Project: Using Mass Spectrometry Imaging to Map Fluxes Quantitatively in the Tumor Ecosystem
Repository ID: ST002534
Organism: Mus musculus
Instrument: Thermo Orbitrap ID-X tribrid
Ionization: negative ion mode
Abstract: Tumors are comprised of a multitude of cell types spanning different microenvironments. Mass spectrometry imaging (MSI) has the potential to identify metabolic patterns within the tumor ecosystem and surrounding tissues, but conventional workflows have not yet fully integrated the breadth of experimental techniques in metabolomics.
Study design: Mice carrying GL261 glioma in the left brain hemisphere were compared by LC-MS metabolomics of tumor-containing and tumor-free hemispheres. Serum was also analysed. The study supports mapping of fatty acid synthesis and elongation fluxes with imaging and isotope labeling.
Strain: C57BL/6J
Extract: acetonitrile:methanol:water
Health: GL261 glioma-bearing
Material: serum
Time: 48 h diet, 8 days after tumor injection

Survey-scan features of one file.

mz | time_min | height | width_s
278.728 | 0.67 | 1.3e5 | 8
489.278 | 0.67 | 9.5e4 | 8
627.500 | 0.67 | 8.2e4 | 6
555.443 | 0.67 | 6.2e4 | 8
311.169 | 0.67 | 5.1e4 | 12
473.364 | 0.67 | 4.6e4 | 12
296.299 | 0.71 | 1.4e5 | 12
288.272 | 0.71 | 1.3e5 | 10
297.280 | 0.71 | 1.3e5 | 8
70.313 | 0.71 | 1.2e5 | 8
253.224 | 0.71 | 1.2e5 | 8
256.243 | 0.71 | 9.4e4 | 10
265.217 | 0.71 | 8.5e4 | 10
325.184 | 0.71 | 7.2e4 | 12
303.243 | 0.71 | 6.9e4 | 12
282.260 | 0.71 | 6.8e4 | 10
70.817 | 0.71 | 6.1e4 | 10
344.153 | 0.71 | 6.1e4 | 8
311.295 | 0.71 | 6.0e4 | 10
299.259 | 0.71 | 5.8e4 | 10
533.458 | 0.71 | 5.7e4 | 14
357.280 | 0.71 | 5.3e4 | 8
70.816 | 0.71 | 4.5e4 | 10
239.242 | 0.71 | 4.3e4 | 12
178.880 | 0.71 | 4.1e4 | 10
70.310 | 0.71 | 3.6e4 | 8
173.425 | 0.71 | 3.5e4 | 18
840.543 | 0.71 | 2.8e4 | 8
233.184 | 0.71 | 2.2e4 | 8
174.956 | 0.71 | 2.0e4 | 12
239.165 | 0.74 | 1.5e5 | 10
69.809 | 0.74 | 1.5e5 | 10
535.473 | 0.74 | 1.5e5 | 8
537.489 | 0.74 | 1.3e5 | 8
563.505 | 0.74 | 1.2e5 | 8
282.243 | 0.74 | 1.2e5 | 12
283.273 | 0.74 | 1.2e5 | 12
69.808 | 0.74 | 1.2e5 | 10
297.243 | 0.74 | 1.2e5 | 10
275.202 | 0.74 | 1.1e5 | 10
249.186 | 0.74 | 1.0e5 | 12
295.264 | 0.74 | 9.6e4 | 10
271.228 | 0.74 | 9.4e4 | 12
70.312 | 0.74 | 9.1e4 | 12
564.509 | 0.74 | 7.6e4 | 8
173.423 | 0.74 | 6.5e4 | 10
299.309 | 0.74 | 6.2e4 | 10
565.521 | 0.74 | 5.7e4 | 10
396.218 | 0.74 | 4.9e4 | 10
239.129 | 0.74 | 4.4e4 | 8
239.201 | 0.74 | 4.3e4 | 10
276.206 | 0.74 | 4.2e4 | 10
235.228 | 0.74 | 4.0e4 | 8
232.218 | 0.74 | 3.8e4 | 10
209.155 | 0.74 | 3.3e4 | 12
75.809 | 0.74 | 3.0e4 | 8
81.809 | 0.74 | 2.7e4 | 10
81.808 | 0.74 | 2.0e4 | 8
183.139 | 0.77 | 1.3e5 | 6
149.009 | 0.77 | 1.1e5 | 10
313.078 | 0.77 | 1.1e5 | 10
112.985 | 0.77 | 1.0e5 | 18
209.118 | 0.77 | 1.0e5 | 8
197.154 | 0.77 | 8.7e4 | 8
213.186 | 0.77 | 8.4e4 | 10
622.299 | 0.77 | 8.1e4 | 14
335.223 | 0.77 | 8.0e4 | 10
213.149 | 0.77 | 7.3e4 | 8
251.129 | 0.77 | 7.1e4 | 10
313.238 | 0.77 | 5.8e4 | 8
220.147 | 0.77 | 5.5e4 | 6
291.036 | 0.77 | 4.8e4 | 14
511.473 | 0.77 | 4.4e4 | 8
312.290 | 0.77 | 4.2e4 | 10
321.243 | 0.77 | 3.9e4 | 10
247.170 | 0.77 | 3.8e4 | 8
234.225 | 0.77 | 3.4e4 | 8
215.165 | 0.77 | 3.4e4 | 8
211.134 | 0.77 | 3.0e4 | 10
211.170 | 0.77 | 3.0e4 | 10
240.059 | 0.77 | 2.9e4 | 10
250.145 | 0.77 | 2.6e4 | 8
224.028 | 0.77 | 2.5e4 | 8
843.559 | 0.80 | 1.5e5 | 10
845.568 | 0.80 | 1.4e5 | 10
866.556 | 0.80 | 1.3e5 | 12
869.567 | 0.80 | 1.2e5 | 14
167.108 | 0.80 | 1.1e5 | 8
185.154 | 0.80 | 1.0e5 | 10
873.597 | 0.80 | 9.4e4 | 12
870.586 | 0.80 | 9.1e4 | 14
185.118 | 0.80 | 8.1e4 | 10
187.134 | 0.80 | 6.7e4 | 8
307.064 | 0.80 | 6.5e4 | 10
183.102 | 0.80 | 5.7e4 | 12
830.597 | 0.80 | 5.4e4 | 10
816.576 | 0.80 | 5.0e4 | 6
825.581 | 0.80 | 4.7e4 | 10
829.594 | 0.80 | 4.1e4 | 10
833.607 | 0.80 | 4.0e4 | 10
309.207 | 0.80 | 3.7e4 | 6
213.151 | 0.80 | 3.7e4 | 10
237.235 | 0.80 | 3.6e4 | 12
828.590 | 0.80 | 3.1e4 | 10
185.156 | 0.80 | 2.6e4 | 10
129.092 | 0.84 | 1.4e5 | 10
159.102 | 0.84 | 1.2e5 | 8
155.108 | 0.84 | 1.1e5 | 12
198.113 | 0.84 | 9.4e4 | 8
279.124 | 0.84 | 8.8e4 | 8
157.127 | 0.84 | 8.2e4 | 8
107.050 | 0.84 | 7.7e4 | 16
413.197 | 0.84 | 6.6e4 | 16
473.218 | 0.84 | 6.4e4 | 10
205.159 | 0.84 | 5.8e4 | 16
861.638 | 0.84 | 2.2e4 | 10
225.113 | 0.84 | 1.6e4 | 8
171.102 | 0.87 | 6.6e4 | 23
141.092 | 0.87 | 5.8e4 | 12
391.285 | 0.87 | 4.4e4 | 14
153.019 | 0.87 | 3.6e4 | 10
157.087 | 0.90 | 8.7e4 | 23
79.957 | 0.90 | 8.4e4 | 8
281.176 | 0.90 | 2.4e4 | 16
480.348 | 0.90 | 2.1e4 | 20
527.289 | 0.93 | 1.2e5 | 14
377.270 | 0.93 | 8.2e4 | 12
184.961 | 0.93 | 8.0e4 | 12
163.040 | 0.93 | 6.6e4 | 8
609.352 | 0.93 | 3.9e4 | 14
174.059 | 0.93 | 3.7e4 | 8
460.245 | 0.93 | 3.0e4 | 16
242.985 | 0.93 | 1.9e4 | 12
524.278 | 0.97 | 1.3e5 | 14
591.380 | 0.97 | 1.2e5 | 14
596.397 | 0.97 | 1.2e5 | 14
599.407 | 0.97 | 1.1e5 | 14
594.390 | 0.97 | 9.8e4 | 14
525.282 | 0.97 | 8.9e4 | 16
600.411 | 0.97 | 8.5e4 | 14
585.387 | 0.97 | 8.1e4 | 14
437.267 | 0.97 | 7.6e4 | 14
601.414 | 0.97 | 7.3e4 | 14
479.288 | 0.97 | 7.1e4 | 12
503.288 | 0.97 | 7.1e4 | 14
595.393 | 0.97 | 6.4e4 | 14
440.277 | 0.97 | 6.1e4 | 14
502.285 | 0.97 | 5.7e4 | 14
602.310 | 0.97 | 4.5e4 | 14
257.175 | 0.97 | 4.3e4 | 10
172.993 | 0.97 | 4.1e4 | 16
182.988 | 0.97 | 4.0e4 | 29
457.236 | 0.97 | 4.0e4 | 14
173.082 | 0.97 | 3.4e4 | 12
580.362 | 0.97 | 3.2e4 | 12
573.351 | 0.97 | 3.2e4 | 12
627.350 | 0.97 | 2.9e4 | 14
478.294 | 0.97 | 2.8e4 | 12
318.979 | 0.97 | 2.0e4 | 14
474.263 | 0.97 | 2.0e4 | 8
173.118 | 0.97 | 1.8e4 | 16
572.348 | 0.97 | 1.8e4 | 14
466.294 | 0.97 | 1.7e4 | 10
598.373 | 0.97 | 1.4e4 | 14
482.240 | 0.97 | 1.3e4 | 8
105.960 | 0.97 | 1.3e4 | 12
224.982 | 0.97 | 1.2e4 | 16
554.310 | 1.00 | 1.4e5 | 10
345.207 | 1.00 | 1.4e5 | 10
407.280 | 1.00 | 1.3e5 | 8
598.404 | 1.00 | 1.2e5 | 14
573.383 | 1.00 | 1.2e5 | 12
435.252 | 1.00 | 1.0e5 | 12
592.384 | 1.00 | 1.0e5 | 14
597.401 | 1.00 | 9.8e4 | 14
564.330 | 1.00 | 9.6e4 | 12
593.387 | 1.00 | 9.2e4 | 14
540.331 | 1.00 | 8.9e4 | 12
602.346 | 1.00 | 8.5e4 | 12
301.144 | 1.00 | 7.1e4 | 8
543.341 | 1.00 | 7.0e4 | 10
526.285 | 1.00 | 6.8e4 | 14
151.040 | 1.00 | 6.8e4 | 8
480.309 | 1.00 | 6.3e4 | 14
438.262 | 1.00 | 5.9e4 | 12
567.341 | 1.00 | 5.6e4 | 12
452.278 | 1.00 | 5.4e4 | 12
605.356 | 1.00 | 5.1e4 | 14
459.252 | 1.00 | 5.1e4 | 12
602.418 | 1.00 | 4.8e4 | 14
575.389 | 1.00 | 4.4e4 | 10
494.325 | 1.00 | 4.4e4 | 10
455.288 | 1.00 | 4.3e4 | 12
626.346 | 1.00 | 4.1e4 | 14
462.262 | 1.00 | 3.8e4 | 10
497.335 | 1.00 | 3.7e4 | 10
603.420 | 1.00 | 3.5e4 | 12
460.258 | 1.00 | 3.5e4 | 14
439.274 | 1.00 | 3.5e4 | 12
435.202 | 1.00 | 3.2e4 | 8
